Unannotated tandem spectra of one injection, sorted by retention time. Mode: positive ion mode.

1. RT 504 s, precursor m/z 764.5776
101.0422 / 22
102.0992 / 100
103.1030 / 4
685.4371 / 100
686.4384 / 31
687.4467 / 5

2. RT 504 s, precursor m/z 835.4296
685.4370 / 100
686.4409 / 52
687.4458 / 13

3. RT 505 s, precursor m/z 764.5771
101.0425 / 14
102.0990 / 100
103.1023 / 6
685.4373 / 91
686.4398 / 33
687.4431 / 5

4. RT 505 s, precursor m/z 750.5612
88.0819 / 11
685.4363 / 100
686.4404 / 33
687.4429 / 6

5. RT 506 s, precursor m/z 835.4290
685.4366 / 100
686.4401 / 53
687.4454 / 13

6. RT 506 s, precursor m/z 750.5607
88.0819 / 12
685.4365 / 100
686.4398 / 30
687.4400 / 6

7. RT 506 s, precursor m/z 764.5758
101.0418 / 18
102.0994 / 100
103.1026 / 5
685.4356 / 99
686.4391 / 27

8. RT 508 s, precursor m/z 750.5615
88.0817 / 12
685.4370 / 100
686.4406 / 29
687.4445 / 7

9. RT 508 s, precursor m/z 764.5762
101.0421 / 24
102.0993 / 85
103.1014 / 5
685.4374 / 100
686.4395 / 26
687.4413 / 6

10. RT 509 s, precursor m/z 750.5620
88.0817 / 16
685.4381 / 100
686.4438 / 28
687.4458 / 6

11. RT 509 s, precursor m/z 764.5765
101.0426 / 29
102.0993 / 94
103.1033 / 6
685.4377 / 100
686.4390 / 32
687.4492 / 6

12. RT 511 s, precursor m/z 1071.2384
433.0686 / 15
467.0973 / 30
507.0911 / 37
508.0900 / 16
509.0877 / 11
541.1179 / 100
542.1199 / 58
543.1178 / 32
544.1183 / 13
581.1135 / 13
615.1403 / 30
616.1412 / 18
617.1397 / 14
1003.2505 / 79
1004.2515 / 69
1005.2507 / 63
1006.2487 / 40
1007.2488 / 15

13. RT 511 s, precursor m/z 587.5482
158.9399 / 2
172.9574 / 1
175.0148 / 2
186.9767 / 1
519.2588 / 32
520.2615 / 14
521.2660 / 3
527.3911 / 2
585.4393 / 4
585.5210 / 2
587.5468 / 100

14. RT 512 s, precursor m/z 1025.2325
433.0699 / 8
467.0974 / 27
468.0985 / 12
469.0964 / 6
507.0919 / 22
508.0924 / 8
509.0910 / 4
541.1177 / 100
542.1196 / 47
543.1176 / 33
544.1170 / 9
581.1132 / 9
615.1404 / 25
616.1379 / 15
617.1382 / 9
618.1375 / 4

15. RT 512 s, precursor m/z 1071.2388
433.0696 / 13
467.0981 / 24
468.1007 / 9
507.0909 / 38
508.0907 / 15
541.1188 / 100
542.1205 / 51
543.1171 / 32
544.1182 / 10
581.1121 / 13
615.1395 / 24
616.1422 / 16
617.1376 / 11
1003.2527 / 68
1004.2509 / 67
1005.2507 / 55
1006.2508 / 33
1007.2489 / 12

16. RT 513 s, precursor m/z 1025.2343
433.0700 / 11
434.0715 / 4
467.0973 / 27
468.1005 / 13
469.0984 / 8
507.0912 / 26
508.0942 / 11
509.0899 / 6
541.1194 / 100
542.1204 / 50
543.1188 / 32
544.1176 / 10
581.1107 / 10
582.1109 / 7
615.1406 / 29
616.1422 / 18
617.1360 / 10
689.1619 / 5

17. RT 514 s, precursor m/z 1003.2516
223.0483 / 9
281.0401 / 8
284.9991 / 10
299.0494 / 17
300.0524 / 9
355.0606 / 49
356.0627 / 33
357.0590 / 22
358.0594 / 8
359.0197 / 19
360.0201 / 13
371.0934 / 20
372.0949 / 15
373.0879 / 12
429.0835 / 15
430.0843 / 9
431.0844 / 9
1003.2532 / 100

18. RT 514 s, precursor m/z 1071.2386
433.0699 / 14
467.0986 / 24
468.0989 / 10
507.0912 / 33
508.0916 / 15
541.1188 / 100
542.1192 / 52
543.1172 / 28
544.1194 / 11
581.1118 / 13
615.1375 / 30
616.1402 / 16
617.1377 / 10
1003.2503 / 69
1004.2502 / 69
1005.2507 / 58
1006.2495 / 32
1007.2511 / 14

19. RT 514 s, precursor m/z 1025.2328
433.0708 / 11
467.0987 / 26
468.0997 / 10
469.0984 / 7
507.0912 / 26
508.0920 / 10
509.0897 / 7
541.1185 / 100
542.1202 / 53
543.1180 / 33
544.1168 / 10
581.1132 / 10
582.1136 / 6
615.1395 / 29
616.1414 / 15
617.1378 / 10
618.1379 / 5

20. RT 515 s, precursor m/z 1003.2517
223.0472 / 15
281.0384 / 10
299.0523 / 26
300.0515 / 10
341.0079 / 10
355.0616 / 65
356.0630 / 43
357.0606 / 36
359.0206 / 25
360.0212 / 12
371.0933 / 19
372.0935 / 16
373.0896 / 14
429.0828 / 22
430.0836 / 15
431.0819 / 12
445.1150 / 10
1003.2504 / 100

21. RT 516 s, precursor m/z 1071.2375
433.0695 / 13
467.0993 / 20
507.0907 / 31
508.0905 / 13
509.0889 / 9
541.1185 / 100
542.1195 / 52
543.1176 / 32
581.1113 / 10
615.1397 / 28
616.1411 / 19
617.1399 / 11
1003.2496 / 67
1004.2535 / 65
1005.2500 / 53
1006.2474 / 37
1007.2503 / 14
1008.2471 / 9

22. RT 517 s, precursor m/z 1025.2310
359.0479 / 4
433.0702 / 10
467.0967 / 23
468.0984 / 13
469.0990 / 4
507.0900 / 22
508.0916 / 12
541.1191 / 100
542.1183 / 42
543.1179 / 29
544.1164 / 12
581.1091 / 7
583.1166 / 5
615.1379 / 25
616.1411 / 13
617.1356 / 13
689.1545 / 5

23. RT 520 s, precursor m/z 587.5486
104.9641 / 2
186.9744 / 2
519.2567 / 36
520.2632 / 12
521.2655 / 2
585.5319 / 8
587.5468 / 100

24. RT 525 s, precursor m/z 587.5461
90.9456 / 2
104.9632 / 2
162.9757 / 2
172.9576 / 5
283.2682 / 2
519.2574 / 34
520.2608 / 11
521.2698 / 3
585.4456 / 2
585.5310 / 19
587.5463 / 100

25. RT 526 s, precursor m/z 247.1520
83.0293 / 7
107.0316 / 10
124.0609 / 100
125.0637 / 5
148.0640 / 41
165.0887 / 11

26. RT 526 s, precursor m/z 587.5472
90.9469 / 2
104.9642 / 1
123.0151 / 1
172.9576 / 3
176.9966 / 2
437.1951 / 2
519.2590 / 32
520.2615 / 12
521.2637 / 3
585.2981 / 2
585.4351 / 1
585.5302 / 16
587.5479 / 100

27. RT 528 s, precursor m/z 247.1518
83.0299 / 4
107.0334 / 5
124.0610 / 100
125.0627 / 5
148.0636 / 31
165.0910 / 10

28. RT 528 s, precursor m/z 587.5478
90.9462 / 3
156.9661 / 2
283.2667 / 2
519.2574 / 42
520.2615 / 16
521.2641 / 3
585.5321 / 21
587.5467 / 100

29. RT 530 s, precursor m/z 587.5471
104.9627 / 2
158.9421 / 2
172.9576 / 3
519.2575 / 51
520.2635 / 10
585.4416 / 3
585.5306 / 20
587.5468 / 100

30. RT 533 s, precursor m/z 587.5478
104.9635 / 2
123.0163 / 2
132.9620 / 2
137.0360 / 2
158.9419 / 2
519.2577 / 39
520.2621 / 16
521.2604 / 4
554.3687 / 2
585.4711 / 2
585.5302 / 15
587.5468 / 100

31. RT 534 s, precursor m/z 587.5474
90.9464 / 2
519.2583 / 45
520.2609 / 14
521.2718 / 2
585.4424 / 3
585.5288 / 13
587.5472 / 100

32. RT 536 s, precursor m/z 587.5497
104.9644 / 2
134.9777 / 1
137.0320 / 1
172.9579 / 3
186.9775 / 1
254.9668 / 1
315.1832 / 2
333.0866 / 1
519.2591 / 34
520.2630 / 13
521.2658 / 2
584.5258 / 4
585.4842 / 2
585.5329 / 12
587.5500 / 100

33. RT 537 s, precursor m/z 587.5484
104.9647 / 3
172.9593 / 2
186.9777 / 2
196.9737 / 2
519.2606 / 43
520.2634 / 18
521.2609 / 4
584.5198 / 2
585.5336 / 14
587.5486 / 100

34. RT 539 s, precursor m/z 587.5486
104.9639 / 2
134.9794 / 2
158.9431 / 3
172.9568 / 2
437.1911 / 3
519.2595 / 52
520.2623 / 22
521.2690 / 3
585.5338 / 15
587.5468 / 100

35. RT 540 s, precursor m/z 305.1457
90.9479 / 16
104.9639 / 21
172.9585 / 4
303.1309 / 5
305.1447 / 100

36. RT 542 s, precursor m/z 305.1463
90.9463 / 13
104.9641 / 14
132.9621 / 8
166.9846 / 5
172.9555 / 4
305.1457 / 100

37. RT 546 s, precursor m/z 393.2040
90.9473 / 17
104.9638 / 44
107.9378 / 5
132.9614 / 4
158.9445 / 5
172.9584 / 23
175.0111 / 4
176.9921 / 5
177.0310 / 5
186.9758 / 8
323.1490 / 7
329.1554 / 3
333.1571 / 3
391.1866 / 6
393.2028 / 100

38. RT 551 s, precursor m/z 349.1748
90.9465 / 6
104.9630 / 12
132.9641 / 4
268.0457 / 8
347.1604 / 9
349.1732 / 100

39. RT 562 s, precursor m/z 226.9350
90.9461 / 100
107.0325 / 12
124.0596 / 7
149.0578 / 5
158.9417 / 7
189.0926 / 6

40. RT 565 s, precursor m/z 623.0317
289.9300 / 7
290.9155 / 6
291.9244 / 6
331.9456 / 11
351.9510 / 9
353.9467 / 6
393.9651 / 26
413.9721 / 13
415.9673 / 15
455.9814 / 21
457.9799 / 8
475.9898 / 22
477.9858 / 40
478.9803 / 5
540.0040 / 100
541.0067 / 11
558.0157 / 33
623.0317 / 94

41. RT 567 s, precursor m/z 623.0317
125.9665 / 5
269.9240 / 6
289.9315 / 9
290.9149 / 5
331.9446 / 11
351.9508 / 10
393.9636 / 24
395.9601 / 6
413.9696 / 18
415.9671 / 13
455.9828 / 20
457.9784 / 7
475.9894 / 25
477.9859 / 43
540.0032 / 100
541.0079 / 13
558.0140 / 29
623.0312 / 97

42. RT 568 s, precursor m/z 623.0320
287.9370 / 6
289.9316 / 7
329.9467 / 5
331.9438 / 14
333.9415 / 5
351.9500 / 12
393.9646 / 24
395.9627 / 4
413.9700 / 16
415.9650 / 12
455.9828 / 23
457.9787 / 7
475.9902 / 24
477.9854 / 40
540.0040 / 100
541.0075 / 13
558.0161 / 35
623.0314 / 95

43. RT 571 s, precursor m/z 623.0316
125.9658 / 4
287.9345 / 4
289.9324 / 8
290.9158 / 5
331.9438 / 14
351.9507 / 8
353.9477 / 4
393.9628 / 20
413.9707 / 14
415.9659 / 15
455.9819 / 18
457.9792 / 6
475.9900 / 23
477.9854 / 38
540.0043 / 100
541.0074 / 10
558.0146 / 31
623.0319 / 100

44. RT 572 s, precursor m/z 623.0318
269.9235 / 5
289.9315 / 6
329.9498 / 5
331.9441 / 10
351.9518 / 9
353.9455 / 5
373.9578 / 5
393.9640 / 22
413.9700 / 15
415.9654 / 15
455.9828 / 21
457.9787 / 6
475.9899 / 24
477.9856 / 35
540.0037 / 100
541.0078 / 12
558.0152 / 33
623.0317 / 100

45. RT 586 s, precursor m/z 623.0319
269.9225 / 5
289.9310 / 7
290.9155 / 5
329.9482 / 5
331.9435 / 13
351.9509 / 10
353.9469 / 6
393.9631 / 25
413.9703 / 16
415.9669 / 14
455.9828 / 20
457.9782 / 6
475.9890 / 24
477.9851 / 40
540.0037 / 100
541.0073 / 11
558.0150 / 32
623.0312 / 94

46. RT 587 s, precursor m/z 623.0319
289.9316 / 8
290.9145 / 5
331.9435 / 14
333.9403 / 5
351.9510 / 11
353.9473 / 6
393.9632 / 28
395.9601 / 5
413.9711 / 17
415.9659 / 14
455.9832 / 20
457.9786 / 6
475.9894 / 25
477.9853 / 41
540.0037 / 100
541.0060 / 10
558.0153 / 34
623.0312 / 89

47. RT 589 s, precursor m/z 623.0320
269.9237 / 5
287.9351 / 5
289.9308 / 8
290.9150 / 5
331.9438 / 13
351.9514 / 9
353.9457 / 5
393.9636 / 27
413.9701 / 15
415.9667 / 13
455.9822 / 21
457.9778 / 7
475.9887 / 23
477.9854 / 41
540.0034 / 100
541.0068 / 10
558.0145 / 32
623.0309 / 92

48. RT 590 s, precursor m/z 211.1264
70.0322 / 70
86.0652 / 22
90.8719 / 13
92.9905 / 16
98.0310 / 75
114.0634 / 54
122.9968 / 24
127.0603 / 14
130.9768 / 25
134.9983 / 13
138.1039 / 73
146.9471 / 14
148.9891 / 14
153.0404 / 12
154.0514 / 100
155.1322 / 16
183.1302 / 26
211.1261 / 72

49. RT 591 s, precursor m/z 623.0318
125.9659 / 5
269.9243 / 5
289.9314 / 7
290.9155 / 5
331.9442 / 14
351.9510 / 9
353.9472 / 5
393.9641 / 24
413.9705 / 15
415.9663 / 15
455.9831 / 21
457.9789 / 7
475.9889 / 23
477.9856 / 39
540.0041 / 100
541.0075 / 9
558.0143 / 33
623.0313 / 87

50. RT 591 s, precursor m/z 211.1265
70.0322 / 68
72.0112 / 17
86.0656 / 21
92.9904 / 16
98.0309 / 52
104.9846 / 14
112.0005 / 13
114.0651 / 35
122.9973 / 16
130.9768 / 21
134.9995 / 13
137.0473 / 14
138.1032 / 79
153.0433 / 17
154.0508 / 100
155.1298 / 15
183.1292 / 28
211.1272 / 55

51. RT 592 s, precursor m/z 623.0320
269.9234 / 7
289.9312 / 8
290.9147 / 6
331.9441 / 12
333.9405 / 5
351.9514 / 10
353.9473 / 5
393.9634 / 25
413.9709 / 16
415.9663 / 15
455.9829 / 22
457.9783 / 7
475.9893 / 24
477.9850 / 39
540.0039 / 100
541.0050 / 9
558.0149 / 33
623.0314 / 88

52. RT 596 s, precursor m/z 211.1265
70.0318 / 55
72.0114 / 17
86.0650 / 30
92.9905 / 18
98.0305 / 53
114.0649 / 37
116.9878 / 12
122.9982 / 19
127.0625 / 9
130.9759 / 14
137.0465 / 11
138.1032 / 70
153.0442 / 21
154.0506 / 100
155.1335 / 12
164.9623 / 12
183.1279 / 26
211.1260 / 52

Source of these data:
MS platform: impact HD
Run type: pooled QC
Dataset: Human Skin Microbiome Isolates
